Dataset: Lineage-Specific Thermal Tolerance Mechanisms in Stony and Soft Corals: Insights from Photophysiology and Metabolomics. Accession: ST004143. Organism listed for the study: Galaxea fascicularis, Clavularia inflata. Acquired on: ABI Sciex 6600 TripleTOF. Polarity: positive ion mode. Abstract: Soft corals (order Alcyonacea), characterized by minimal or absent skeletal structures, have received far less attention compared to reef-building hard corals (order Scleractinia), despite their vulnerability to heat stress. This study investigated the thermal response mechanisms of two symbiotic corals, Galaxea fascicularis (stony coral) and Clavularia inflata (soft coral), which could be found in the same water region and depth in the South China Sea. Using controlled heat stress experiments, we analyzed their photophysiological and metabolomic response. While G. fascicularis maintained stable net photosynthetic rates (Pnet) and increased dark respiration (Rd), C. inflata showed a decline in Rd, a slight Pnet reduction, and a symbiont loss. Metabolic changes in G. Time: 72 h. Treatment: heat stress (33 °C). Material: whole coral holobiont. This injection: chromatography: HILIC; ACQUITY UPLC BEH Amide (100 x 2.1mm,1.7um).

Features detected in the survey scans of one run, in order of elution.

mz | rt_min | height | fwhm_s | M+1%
280.092 | 6.35 | 1.8e6 | 5 | -
236.149 | 6.35 | 1.7e6 | 13 | -
163.079 | 6.36 | 4.8e6 | 4 | -
214.006 | 6.36 | 2.7e6 | 6 | -
296.009 | 6.36 | 1.8e6 | 5 | -
162.102 | 6.36 | 1.4e6 | 8 | -
246.117 | 6.36 | 1.3e6 | 27 | -
214.144 | 6.36 | 9.2e5 | 6 | -
113.024 | 6.36 | 8.1e5 | 3 | -
359.963 | 6.36 | 8.1e5 | 4 | -
148.061 | 6.38 | 7.6e6 | 5 | -
174.076 | 6.38 | 5.1e6 | 5 | -
130.050 | 6.38 | 3.7e6 | 5 | -
261.108 | 6.38 | 3.5e6 | 5 | -
84.045 | 6.38 | 3.2e6 | 7 | -
174.124 | 6.38 | 2.9e6 | 48 | -
243.098 | 6.38 | 1.5e6 | 5 | -
303.118 | 6.38 | 1.3e6 | 3 | -
253.999 | 6.38 | 1.0e6 | 5 | -
319.970 | 6.38 | 9.1e5 | 6 | -
347.145 | 6.39 | 1.2e7 | 3 | 14
174.113 | 6.39 | 3.4e6 | 51 | -
175.072 | 6.39 | 1.2e6 | 5 | -
102.055 | 6.39 | 9.7e5 | 7 | -
154.084 | 6.39 | 9.2e5 | 21 | -
235.093 | 6.39 | 8.0e5 | 6 | -
245.113 | 6.40 | 1.2e7 | 30 | -
177.087 | 6.40 | 4.5e6 | 16 | -
124.087 | 6.40 | 3.0e6 | 12 | -
158.118 | 6.40 | 2.9e6 | 51 | -
190.108 | 6.40 | 2.5e6 | 16 | -
229.119 | 6.40 | 1.4e6 | 4 | -
163.116 | 6.40 | 9.4e5 | 26 | -
282.118 | 6.41 | 4.9e6 | 3 | 11
112.062 | 6.41 | 4.4e6 | 5 | -
248.095 | 6.41 | 1.8e6 | 5 | -
270.156 | 6.42 | 2.2e6 | 5 | -
365.106 | 6.42 | 1.9e6 | 4 | -
220.064 | 6.42 | 1.3e6 | 5 | -
276.144 | 6.43 | 1.1e7 | 3 | 13
190.144 | 6.43 | 1.8e6 | 30 | -
159.077 | 6.43 | 1.4e6 | 15 | -
230.140 | 6.43 | 1.2e6 | 7 | -
192.138 | 6.43 | 8.9e5 | 32 | -
289.139 | 6.43 | 8.8e5 | 14 | -
110.071 | 6.44 | 4.4e6 | 15 | -
171.076 | 6.44 | 3.1e6 | 40 | -
192.134 | 6.44 | 2.8e6 | 29 | -
279.170 | 6.44 | 1.1e6 | 5 | -
198.053 | 6.44 | 9.9e5 | 29 | -
126.078 | 6.45 | 8.6e6 | 11 | -
192.114 | 6.45 | 2.9e6 | 32 | -
194.127 | 6.45 | 2.8e6 | 39 | -
329.058 | 6.45 | 1.7e6 | 25 | -
352.160 | 6.45 | 1.0e6 | 5 | -
144.102 | 6.46 | 4.1e6 | 66 | -
182.079 | 6.46 | 3.1e6 | 27 | -
205.120 | 6.46 | 1.3e6 | 3 | -
317.135 | 6.46 | 7.9e5 | 3 | -
148.097 | 6.47 | 2.7e6 | 44 | -
139.098 | 6.47 | 8.1e5 | 129 | -
112.062 | 6.49 | 5.1e6 | 7 | -
136.087 | 6.49 | 2.0e6 | 121 | -
104.107 | 6.51 | 7.2e6 | 44 | -
192.132 | 6.51 | 2.7e6 | 26 | -
122.071 | 6.52 | 5.8e6 | 17 | 9
297.185 | 6.52 | 1.7e6 | 3 | -
397.199 | 6.52 | 9.8e5 | 4 | -
315.195 | 6.52 | 9.4e5 | 4 | -
160.106 | 6.52 | 9.1e5 | 79 | -
126.078 | 6.54 | 9.2e6 | 7 | -
347.145 | 6.54 | 3.7e6 | 3 | 17
322.150 | 6.57 | 4.6e6 | 5 | 15
261.145 | 6.58 | 6.2e6 | 3 | 13
116.071 | 6.58 | 8.9e5 | 51 | -
273.145 | 6.60 | 4.1e6 | 3 | -
126.078 | 6.61 | 9.0e6 | 3 | -
174.103 | 6.61 | 9.5e5 | 128 | -
269.105 | 6.62 | 2.4e6 | 15 | -
268.139 | 6.62 | 2.3e6 | 7 | -
247.129 | 6.62 | 1.9e6 | 4 | -
218.139 | 6.62 | 1.6e6 | 3 | -
250.128 | 6.62 | 1.3e6 | 7 | -
204.123 | 6.63 | 6.8e6 | 3 | 10
154.061 | 6.64 | 8.6e5 | 125 | -
126.078 | 6.65 | 9.6e6 | 10 | -
158.093 | 6.65 | 3.6e6 | 10 | -
251.095 | 6.65 | 8.6e5 | 17 | -
131.129 | 6.66 | 7.6e6 | 28 | -
112.062 | 6.66 | 4.8e6 | 8 | -
201.123 | 6.66 | 1.9e6 | 4 | -
72.081 | 6.66 | 1.6e6 | 29 | -
404.993 | 6.66 | 1.2e6 | 13 | 24
486.996 | 6.66 | 9.3e5 | 17 | -
115.087 | 6.67 | 1.7e6 | 6 | -
132.113 | 6.67 | 1.5e6 | 6 | -
110.071 | 6.68 | 4.2e6 | 3 | -
483.061 | 6.68 | 1.2e6 | 4 | -
322.990 | 6.70 | 8.5e5 | 13 | -
123.055 | 6.71 | 1.3e6 | 92 | -
389.016 | 6.71 | 8.1e5 | 15 | -
260.172 | 6.73 | 1.0e6 | 3 | -
388.935 | 6.74 | 8.0e5 | 3 | -
306.932 | 6.75 | 1.3e6 | 3 | -
453.196 | 6.75 | 9.5e5 | 15 | -
164.921 | 6.76 | 2.5e6 | 5 | -
192.135 | 6.76 | 1.7e6 | 31 | -
510.239 | 6.76 | 1.0e6 | 11 | 80
162.076 | 6.77 | 8.8e6 | 66 | -
236.113 | 6.77 | 4.7e6 | 4 | 11
347.145 | 6.77 | 1.0e6 | 9 | -
205.082 | 6.77 | 9.8e5 | 11 | -
339.111 | 6.77 | 9.1e5 | 5 | -
142.939 | 6.79 | 4.3e6 | 4 | -
382.837 | 6.79 | 2.2e6 | 3 | -
480.792 | 6.79 | 1.8e6 | 3 | -
404.820 | 6.79 | 1.7e6 | 4 | -
502.772 | 6.79 | 1.6e6 | 3 | -
376.820 | 6.79 | 1.6e6 | 3 | -
401.869 | 6.79 | 1.5e6 | 4 | -
297.185 | 6.79 | 1.4e6 | 5 | -
132.066 | 6.79 | 1.2e6 | 7 | -
378.853 | 6.79 | 1.2e6 | 3 | -
360.842 | 6.79 | 1.0e6 | 3 | -
202.997 | 6.80 | 3.5e6 | 4 | 13
297.897 | 6.80 | 1.3e6 | 3 | -
281.920 | 6.80 | 1.1e6 | 3 | -
644.706 | 6.80 | 1.0e6 | 4 | -
276.964 | 6.80 | 9.7e5 | 3 | -
221.008 | 6.80 | 9.1e5 | 4 | -
426.802 | 6.81 | 1.5e6 | 3 | -
218.975 | 6.81 | 1.5e6 | 5 | -
445.833 | 6.81 | 1.2e6 | 5 | -
518.751 | 6.81 | 9.8e5 | 5 | -
398.801 | 6.81 | 9.0e5 | 5 | -
423.851 | 6.81 | 8.4e5 | 5 | -
284.870 | 6.82 | 9.7e6 | 7 | -
546.753 | 6.82 | 2.8e6 | 5 | -
128.071 | 6.82 | 2.1e6 | 44 | -
540.734 | 6.82 | 1.2e6 | 7 | -
568.733 | 6.82 | 1.0e6 | 6 | -
160.090 | 6.82 | 8.8e5 | 47 | -
144.066 | 6.82 | 8.2e5 | 7 | -
83.061 | 6.83 | 7.9e6 | 152 | -
100.051 | 6.83 | 6.3e6 | 171 | -
303.902 | 6.83 | 5.1e6 | 5 | 13
213.123 | 6.83 | 4.4e6 | 7 | 14
524.772 | 6.83 | 2.9e6 | 4 | -
82.065 | 6.83 | 2.5e6 | 50 | -
764.662 | 6.83 | 2.1e6 | 3 | -
160.088 | 6.83 | 1.8e6 | 129 | -
259.937 | 6.83 | 1.1e6 | 4 | -
187.072 | 6.83 | 9.4e5 | 14 | -
802.614 | 6.83 | 8.5e5 | 5 | -
209.048 | 6.84 | 1.1e7 | 7 | 7
112.062 | 6.84 | 5.2e6 | 15 | -
502.789 | 6.84 | 2.3e6 | 3 | -
319.880 | 6.84 | 1.9e6 | 5 | -
786.645 | 6.84 | 1.7e6 | 4 | -
344.929 | 6.84 | 1.4e6 | 5 | -
321.913 | 6.84 | 1.4e6 | 5 | -
497.832 | 6.84 | 1.4e6 | 3 | -
808.625 | 6.84 | 1.3e6 | 5 | -
565.783 | 6.84 | 1.1e6 | 5 | -
543.802 | 6.84 | 1.0e6 | 4 | -
759.711 | 6.84 | 9.2e5 | 3 | -
1004.560 | 6.84 | 8.7e5 | 3 | -
514.859 | 6.84 | 8.7e5 | 4 | -
780.631 | 6.84 | 8.3e5 | 5 | -
587.766 | 6.84 | 8.2e5 | 5 | -
360.906 | 6.84 | 8.1e5 | 5 | -
542.767 | 6.84 | 8.0e5 | 4 | -
701.113 | 6.84 | 8.0e5 | 8 | -
126.078 | 6.85 | 9.4e6 | 5 | -
325.884 | 6.85 | 2.4e6 | 8 | 16
389.203 | 6.85 | 1.2e6 | 3 | -
177.114 | 6.85 | 1.0e6 | 126 | -
204.087 | 6.85 | 9.5e5 | 78 | -
306.852 | 6.88 | 3.0e6 | 11 | -
341.862 | 6.88 | 8.7e5 | 9 | -
388.843 | 6.90 | 1.1e6 | 11 | -
328.834 | 6.90 | 9.3e5 | 8 | -
347.866 | 6.90 | 9.0e5 | 10 | -
299.201 | 6.90 | 8.3e5 | 11 | -
491.224 | 6.91 | 1.5e6 | 4 | 20
126.078 | 6.92 | 8.6e6 | 4 | -
295.129 | 6.92 | 6.6e6 | 3 | 16
264.090 | 6.93 | 2.1e6 | 3 | -
128.954 | 6.99 | 1.7e6 | 41 | -
452.233 | 7.01 | 1.3e6 | 13 | -
178.108 | 7.01 | 1.2e6 | 140 | -
114.103 | 7.03 | 1.6e6 | 111 | -
455.117 | 7.03 | 1.6e6 | 3 | -
126.078 | 7.04 | 9.0e6 | 17 | -
131.129 | 7.04 | 6.4e6 | 129 | -
188.093 | 7.04 | 1.3e6 | 120 | -
182.079 | 7.09 | 4.6e6 | 13 | 6
329.007 | 7.11 | 1.9e6 | 67 | -
112.062 | 7.12 | 4.8e6 | 12 | -
165.058 | 7.12 | 1.8e6 | 104 | -
344.984 | 7.13 | 1.0e6 | 68 | -
611.168 | 7.15 | 8.7e5 | 4 | -
151.035 | 7.17 | 1.4e6 | 150 | -
112.062 | 7.18 | 4.9e6 | 7 | -
568.313 | 7.21 | 8.0e5 | 5 | 62
262.982 | 7.23 | 1.6e6 | 85 | -
126.078 | 7.28 | 9.6e6 | 6 | -
414.197 | 7.28 | 1.4e6 | 5 | -
313.132 | 7.29 | 1.4e6 | 9 | -
247.004 | 7.32 | 2.5e6 | 102 | -
611.168 | 7.36 | 9.1e5 | 5 | -
126.078 | 7.37 | 9.2e6 | 7 | -
112.062 | 7.37 | 4.8e6 | 5 | -
126.078 | 7.49 | 8.3e6 | 4 | -
247.096 | 7.54 | 9.1e5 | 5 | -
112.062 | 7.67 | 4.5e6 | 3 | 4
180.979 | 7.72 | 8.5e5 | 115 | -
126.078 | 7.75 | 9.1e6 | 7 | -
126.078 | 7.83 | 8.9e6 | 5 | -
112.062 | 7.83 | 4.9e6 | 12 | -
404.993 | 7.88 | 1.3e6 | 102 | -
112.062 | 7.95 | 4.9e6 | 5 | -
322.990 | 8.09 | 1.5e6 | 166 | -
473.169 | 8.09 | 1.5e6 | 13 | -
112.062 | 8.10 | 4.5e6 | 7 | 4
126.022 | 8.10 | 1.0e6 | 173 | -
389.016 | 8.10 | 9.3e5 | 108 | -
167.049 | 8.11 | 2.1e6 | 207 | -
98.975 | 8.13 | 1.9e6 | 180 | -
297.185 | 8.13 | 1.5e6 | 4 | -
126.078 | 8.14 | 8.7e6 | 4 | -
332.608 | 8.14 | 7.9e5 | 9 | -
181.028 | 8.15 | 3.4e6 | 209 | -
255.098 | 8.15 | 7.9e5 | 17 | -
126.078 | 8.20 | 9.0e6 | 7 | -
118.086 | 8.20 | 6.8e6 | 211 | -
166.051 | 8.20 | 1.5e6 | 180 | 17
112.062 | 8.26 | 4.6e6 | 5 | -
277.092 | 8.26 | 1.4e6 | 15 | 29
194.118 | 8.28 | 1.3e6 | 216 | -
140.002 | 8.29 | 8.1e6 | 140 | -
125.025 | 8.29 | 8.6e5 | 178 | -
442.748 | 8.35 | 1.4e6 | 5 | 47
203.150 | 8.45 | 2.7e6 | 34 | -
126.078 | 8.58 | 8.8e6 | 19 | -
205.155 | 8.58 | 1.0e6 | 28 | -
371.265 | 8.64 | 4.6e6 | 5 | 19
221.655 | 8.68 | 3.0e6 | 6 | 25
126.078 | 8.72 | 8.4e6 | 7 | -
142.035 | 8.72 | 7.3e6 | 116 | -
112.062 | 8.72 | 4.2e6 | 15 | -
101.035 | 8.77 | 1.5e6 | 215 | -
142.035 | 8.81 | 7.6e6 | 43 | 4
158.012 | 8.81 | 1.7e6 | 180 | -
124.024 | 8.82 | 6.3e6 | 144 | -
170.092 | 8.87 | 1.8e6 | 158 | -
126.078 | 8.89 | 9.0e6 | 11 | -
112.062 | 8.89 | 4.6e6 | 11 | -
160.106 | 8.90 | 8.3e5 | 6 | -
174.124 | 8.91 | 1.5e6 | 4 | -
182.078 | 8.91 | 1.2e6 | 3 | -
176.128 | 8.91 | 8.4e5 | 4 | -
308.197 | 8.96 | 8.0e5 | 40 | -
112.062 | 8.97 | 4.5e6 | 5 | 5
146.980 | 9.00 | 8.6e5 | 73 | -
126.078 | 9.06 | 8.9e6 | 9 | -
112.062 | 9.06 | 4.4e6 | 4 | -
221.084 | 9.09 | 8.3e5 | 9 | 28
126.078 | 9.12 | 8.9e6 | 8 | -
112.062 | 9.12 | 4.7e6 | 6 | 4
143.036 | 9.17 | 1.0e6 | 178 | -
103.087 | 9.27 | 7.9e5 | 189 | -
126.078 | 9.31 | 9.0e6 | 8 | -
321.913 | 9.32 | 2.4e6 | 68 | -
171.066 | 9.33 | 4.1e6 | 9 | 16
277.110 | 9.34 | 1.2e7 | 9 | 12
179.074 | 9.34 | 9.7e6 | 9 | 11
99.044 | 9.34 | 7.3e6 | 9 | -
117.055 | 9.34 | 3.7e6 | 9 | -
139.059 | 9.34 | 1.6e6 | 8 | -
140.002 | 9.37 | 7.3e6 | 17 | -
126.078 | 9.38 | 9.2e6 | 7 | -
83.061 | 9.38 | 6.2e6 | 45 | -
112.062 | 9.38 | 4.3e6 | 13 | -
100.112 | 9.42 | 4.1e6 | 29 | 8
144.102 | 9.42 | 3.6e6 | 14 | 7
189.160 | 9.43 | 9.2e6 | 13 | 10
112.062 | 9.47 | 4.4e6 | 4 | -
142.035 | 9.52 | 7.6e6 | 7 | -
140.002 | 9.52 | 7.4e6 | 7 | -
202.108 | 9.52 | 2.0e6 | 7 | -
146.118 | 9.52 | 1.3e6 | 7 | -
112.062 | 9.53 | 4.4e6 | 7 | -
160.046 | 9.53 | 1.2e6 | 114 | -
124.024 | 9.61 | 6.2e6 | 27 | -
112.062 | 9.62 | 4.7e6 | 7 | -
140.002 | 9.63 | 7.3e6 | 13 | -
142.035 | 9.69 | 7.4e6 | 9 | -
124.024 | 9.69 | 6.1e6 | 9 | -
183.062 | 9.70 | 1.8e6 | 180 | -
144.033 | 9.71 | 1.2e6 | 167 | -
126.078 | 9.74 | 9.5e6 | 12 | -
146.118 | 9.76 | 1.6e6 | 4 | -
132.102 | 9.76 | 1.2e6 | 4 | -
174.124 | 9.76 | 1.1e6 | 4 | -
112.062 | 9.77 | 4.4e6 | 6 | -
116.046 | 9.77 | 1.4e6 | 212 | -
122.081 | 9.80 | 1.1e6 | 184 | -
83.061 | 9.86 | 8.0e6 | 22 | -
663.455 | 9.86 | 8.8e5 | 5 | 43
191.154 | 9.87 | 7.9e5 | 9 | -
126.078 | 9.90 | 1.0e7 | 6 | -
128.954 | 9.93 | 1.3e6 | 18 | -
83.061 | 9.95 | 9.4e6 | 7 | -
112.062 | 10.09 | 6.1e6 | 20 | -
562.374 | 10.12 | 3.0e6 | 6 | 36
297.185 | 10.12 | 1.8e6 | 3 | 19
299.201 | 10.12 | 1.3e6 | 4 | -
600.365 | 10.13 | 1.2e6 | 5 | -
583.339 | 10.13 | 9.8e5 | 5 | -
83.061 | 10.14 | 1.3e7 | 11 | -
126.078 | 10.14 | 1.2e7 | 11 | -
800.604 | 10.17 | 1.2e6 | 7 | 46
553.331 | 10.17 | 8.5e5 | 5 | -
796.622 | 10.17 | 8.1e5 | 6 | 55
280.263 | 10.19 | 1.4e6 | 4 | -
274.274 | 10.19 | 1.1e6 | 6 | -
151.035 | 10.20 | 2.7e6 | 7 | -
298.274 | 10.20 | 2.2e6 | 5 | 20
320.256 | 10.20 | 1.1e6 | 8 | -
112.062 | 10.21 | 6.5e6 | 10 | -
665.267 | 10.22 | 9.4e5 | 3 | -
679.283 | 10.22 | 8.1e5 | 2 | -
111.067 | 10.24 | 8.1e6 | 23 | -
125.082 | 10.25 | 1.2e7 | 7 | -
128.954 | 10.28 | 1.7e6 | 8 | -
111.067 | 10.32 | 1.2e7 | 5 | -
112.062 | 10.41 | 6.7e6 | 9 | -
207.017 | 10.43 | 9.6e5 | 34 | -
165.991 | 10.43 | 9.0e5 | 34 | -
112.062 | 10.50 | 7.0e6 | 8 | -
140.986 | 10.60 | 1.2e6 | 37 | -
112.062 | 10.73 | 6.6e6 | 5 | -
112.062 | 10.88 | 6.7e6 | 9 | -
96.056 | 10.89 | 1.3e7 | 11 | -
112.062 | 10.94 | 6.3e6 | 6 | -
112.062 | 11.20 | 7.4e6 | 17 | -
112.062 | 11.47 | 6.6e6 | 9 | -
112.062 | 11.83 | 7.0e6 | 17 | -
112.062 | 11.88 | 6.9e6 | 6 | -
